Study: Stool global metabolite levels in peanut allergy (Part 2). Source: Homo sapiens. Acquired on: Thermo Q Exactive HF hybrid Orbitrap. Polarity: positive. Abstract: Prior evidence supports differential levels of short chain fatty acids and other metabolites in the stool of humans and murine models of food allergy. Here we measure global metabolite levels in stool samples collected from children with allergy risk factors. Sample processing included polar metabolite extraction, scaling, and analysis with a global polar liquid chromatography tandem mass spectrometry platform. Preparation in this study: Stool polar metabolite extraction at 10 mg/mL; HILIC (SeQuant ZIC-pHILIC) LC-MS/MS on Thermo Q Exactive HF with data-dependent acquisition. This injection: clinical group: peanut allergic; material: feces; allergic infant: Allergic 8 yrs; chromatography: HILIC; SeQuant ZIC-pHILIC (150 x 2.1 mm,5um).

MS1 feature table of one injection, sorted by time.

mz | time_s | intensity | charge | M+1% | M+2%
162.0588 | 414 | 1.5e5 | - | - | -
245.1502 | 414 | 1.5e5 | - | - | -
354.1659 | 414 | 1.3e5 | - | - | -
194.1394 | 414 | 1.3e5 | - | - | -
286.1411 | 414 | 1.3e5 | - | - | -
140.6684 | 414 | 1.2e5 | - | - | -
188.0742 | 414 | 1.0e5 | - | - | -
236.1137 | 416 | 4.3e5 | - | - | -
135.1019 | 416 | 4.3e5 | - | - | -
189.0875 | 416 | 3.0e5 | - | - | -
166.0631 | 416 | 2.6e5 | - | - | -
257.1507 | 416 | 2.5e5 | - | - | -
316.1349 | 416 | 2.5e5 | - | - | -
152.1286 | 416 | 2.0e5 | - | - | -
120.0661 | 416 | 2.0e5 | - | - | -
165.6184 | 416 | 1.5e5 | - | - | -
283.1281 | 416 | 1.3e5 | - | - | -
354.2034 | 416 | 1.3e5 | - | - | -
135.0849 | 416 | 1.2e5 | - | - | -
208.0645 | 418 | 6.7e5 | - | - | -
141.0957 | 418 | 6.6e5 | - | - | -
81.0341 | 418 | 4.9e5 | - | - | -
129.1040 | 418 | 4.3e5 | - | - | -
272.1096 | 418 | 4.3e5 | - | - | -
204.0873 | 418 | 3.8e5 | - | - | -
186.1129 | 418 | 3.4e5 | - | - | -
229.1192 | 418 | 3.2e5 | - | - | -
257.1483 | 418 | 3.0e5 | - | - | -
153.9992 | 418 | 2.9e5 | - | - | -
216.1432 | 418 | 2.8e5 | - | - | -
146.9807 | 418 | 2.8e5 | - | - | -
202.1078 | 418 | 2.6e5 | - | - | -
233.1132 | 418 | 2.3e5 | - | - | -
209.0896 | 418 | 1.9e5 | - | - | -
133.0319 | 418 | 1.6e5 | - | - | -
104.0581 | 418 | 1.6e5 | - | - | -
95.0608 | 418 | 1.5e5 | - | - | -
377.1753 | 418 | 1.5e5 | - | - | -
254.1226 | 418 | 1.4e5 | - | - | -
224.1857 | 418 | 1.4e5 | - | - | -
169.0607 | 418 | 1.2e5 | - | - | -
184.0612 | 418 | 1.2e5 | - | - | -
174.1126 | 419 | 5.3e5 | - | - | -
295.1567 | 419 | 4.8e5 | - | - | -
115.0870 | 419 | 4.6e5 | - | - | -
141.0969 | 419 | 4.3e5 | - | - | -
101.0602 | 419 | 4.2e5 | - | - | -
316.1382 | 419 | 3.2e5 | - | - | -
91.0550 | 419 | 3.0e5 | - | - | -
172.0972 | 419 | 2.9e5 | - | - | -
190.1273 | 419 | 2.6e5 | - | - | -
256.1433 | 419 | 2.5e5 | - | - | -
202.1440 | 419 | 2.5e5 | - | - | -
81.0535 | 419 | 2.3e5 | - | - | -
269.1508 | 419 | 2.2e5 | - | - | -
256.1408 | 419 | 2.2e5 | - | - | -
183.0768 | 419 | 2.1e5 | - | - | -
234.0759 | 419 | 2.1e5 | - | - | -
227.1003 | 419 | 1.8e5 | - | - | -
98.0606 | 419 | 1.7e5 | - | - | -
331.1635 | 420 | 5.8e5 | 1 | 30 | -
132.0659 | 420 | 4.7e5 | - | - | -
295.1591 | 420 | 4.4e5 | - | - | -
166.1633 | 420 | 4.2e5 | - | - | -
331.1668 | 420 | 4.0e5 | - | - | -
272.1117 | 420 | 3.9e5 | - | - | -
188.1113 | 420 | 3.8e5 | - | - | -
276.1430 | 420 | 3.2e5 | - | - | -
120.1054 | 420 | 2.8e5 | - | - | -
337.1376 | 420 | 2.7e5 | 1 | 24 | -
346.1952 | 420 | 2.5e5 | - | - | -
250.0570 | 420 | 2.3e5 | - | - | -
296.1597 | 420 | 2.1e5 | - | - | -
359.2631 | 420 | 1.9e5 | - | - | -
356.1323 | 420 | 1.7e5 | - | - | -
317.1814 | 420 | 1.7e5 | 1 | 32 | -
410.2196 | 420 | 1.7e5 | - | - | -
245.1857 | 420 | 1.6e5 | - | - | -
230.1576 | 420 | 1.5e5 | - | - | -
163.0801 | 420 | 1.5e5 | - | - | -
360.2118 | 420 | 1.5e5 | - | - | -
213.1235 | 422 | 5.7e5 | 1 | 13 | -
207.1134 | 422 | 4.8e5 | - | - | -
142.0633 | 422 | 4.6e5 | - | - | -
178.0535 | 422 | 4.5e5 | - | - | -
229.1556 | 422 | 4.3e5 | - | - | -
160.0313 | 422 | 3.9e5 | - | - | -
190.0862 | 422 | 3.6e5 | - | - | -
91.0545 | 422 | 3.2e5 | - | - | -
165.5807 | 422 | 2.9e5 | - | - | -
166.5945 | 422 | 2.8e5 | - | - | -
171.1494 | 422 | 2.8e5 | - | - | -
233.1200 | 422 | 2.3e5 | - | - | -
339.1565 | 422 | 2.3e5 | - | - | -
410.2156 | 422 | 2.3e5 | - | - | -
351.1778 | 422 | 2.3e5 | - | - | -
157.0973 | 422 | 2.2e5 | - | - | -
126.0665 | 422 | 2.1e5 | - | - | -
201.1240 | 422 | 1.8e5 | - | - | -
180.1366 | 422 | 1.7e5 | - | - | -
283.1289 | 422 | 1.7e5 | - | - | -
327.1536 | 422 | 1.6e5 | - | - | -
331.1271 | 422 | 1.1e5 | - | - | -
175.1104 | 423 | 6.8e5 | - | - | -
337.1404 | 423 | 3.2e5 | 1 | 20 | -
200.0551 | 423 | 2.8e5 | - | - | -
200.1034 | 423 | 2.7e5 | - | - | -
202.1078 | 423 | 2.4e5 | - | - | -
210.0500 | 423 | 2.0e5 | - | - | -
327.1564 | 423 | 1.7e5 | - | - | -
77.9366 | 423 | 1.3e5 | - | - | -
165.5786 | 425 | 5.1e5 | - | - | -
166.5966 | 425 | 4.1e5 | - | - | -
166.0510 | 425 | 3.5e5 | - | - | -
346.1990 | 425 | 2.8e5 | - | - | -
77.0390 | 425 | 2.6e5 | - | - | -
253.1170 | 425 | 2.5e5 | - | - | -
351.1753 | 425 | 2.0e5 | - | - | -
243.1340 | 425 | 1.9e5 | - | - | -
316.1213 | 425 | 1.8e5 | - | - | -
199.1078 | 425 | 1.7e5 | - | - | -
252.1310 | 425 | 1.5e5 | - | - | -
160.0248 | 425 | 1.5e5 | - | - | -
166.1187 | 425 | 1.5e5 | - | - | -
387.2691 | 425 | 1.4e5 | - | - | -
149.0601 | 426 | 5.9e5 | - | - | -
114.0918 | 426 | 5.4e5 | - | - | -
230.1127 | 426 | 3.9e5 | - | - | -
175.0017 | 426 | 3.9e5 | - | - | -
262.1662 | 426 | 3.8e5 | - | - | -
312.1504 | 426 | 3.0e5 | - | - | -
163.1331 | 426 | 2.6e5 | - | - | -
296.0680 | 426 | 2.5e5 | - | - | -
359.2671 | 426 | 2.4e5 | - | - | -
339.1534 | 426 | 2.4e5 | - | - | -
120.0661 | 426 | 2.2e5 | - | - | -
184.0972 | 426 | 2.1e5 | - | - | -
481.1883 | 426 | 1.7e5 | - | - | -
246.1335 | 426 | 1.5e5 | - | - | -
341.1565 | 426 | 1.3e5 | - | - | -
232.1086 | 426 | 1.2e5 | - | - | -
152.1284 | 428 | 2.9e5 | - | - | -
175.0796 | 428 | 2.9e5 | - | - | -
178.0535 | 428 | 2.8e5 | - | - | -
238.1436 | 428 | 2.5e5 | - | - | -
190.0867 | 428 | 2.4e5 | - | - | -
282.1019 | 428 | 2.3e5 | - | - | -
119.0707 | 428 | 1.9e5 | - | - | -
111.0557 | 428 | 1.7e5 | - | - | -
287.1225 | 429 | 6.2e5 | 1 | 16 | -
276.1452 | 429 | 4.3e5 | - | - | -
200.0538 | 429 | 3.7e5 | - | - | -
246.1154 | 429 | 2.6e5 | - | - | -
233.1143 | 429 | 2.3e5 | - | - | -
136.6653 | 429 | 2.0e5 | - | - | -
312.1537 | 429 | 2.0e5 | - | - | -
286.1409 | 429 | 1.4e5 | - | - | -
231.0972 | 429 | 1.4e5 | - | - | -
309.1064 | 429 | 1.4e5 | - | - | -
208.1186 | 429 | 1.3e5 | - | - | -
123.0408 | 429 | 1.2e5 | - | - | -
198.0760 | 429 | 1.2e5 | - | - | -
107.8765 | 429 | 1.1e5 | - | - | -
200.0922 | 431 | 6.5e5 | - | - | -
287.1247 | 431 | 5.8e5 | 1 | 16 | -
186.1129 | 431 | 3.3e5 | - | - | -
218.1215 | 431 | 3.2e5 | - | - | -
403.1326 | 431 | 2.7e5 | - | - | -
166.1644 | 431 | 2.6e5 | - | - | -
157.0975 | 431 | 2.5e5 | - | - | -
155.0453 | 431 | 1.8e5 | - | - | -
137.4281 | 431 | 1.6e5 | - | - | -
201.0876 | 431 | 1.5e5 | - | - | -
179.0818 | 431 | 1.4e5 | - | - | -
341.1685 | 431 | 1.3e5 | - | - | -
352.1232 | 431 | 1.3e5 | - | - | -
260.1485 | 431 | 1.2e5 | - | - | -
332.1155 | 431 | 1.1e5 | - | - | -
164.0673 | 431 | 1.1e5 | - | - | -
247.1283 | 431 | 1.0e5 | - | - | -
255.1328 | 432 | 6.8e5 | - | - | -
137.0177 | 432 | 6.3e5 | - | - | -
190.1076 | 432 | 3.6e5 | - | - | -
262.1636 | 432 | 3.5e5 | - | - | -
175.0797 | 432 | 3.1e5 | - | - | -
206.0481 | 432 | 2.5e5 | - | - | -
178.0724 | 432 | 2.3e5 | - | - | -
200.1286 | 432 | 2.2e5 | - | - | -
270.1207 | 432 | 1.9e5 | - | - | -
231.0982 | 432 | 1.4e5 | - | - | -
136.9882 | 432 | 1.3e5 | - | - | -
153.0661 | 432 | 1.3e5 | - | - | -
245.1867 | 432 | 1.3e5 | - | - | -
210.1130 | 432 | 1.3e5 | - | - | -
242.1017 | 432 | 1.0e5 | - | - | -
133.0321 | 433 | 4.1e5 | - | - | -
230.1033 | 433 | 3.8e5 | - | - | -
238.1448 | 433 | 2.5e5 | - | - | -
156.0659 | 433 | 2.3e5 | - | - | -
154.0865 | 433 | 2.0e5 | - | - | -
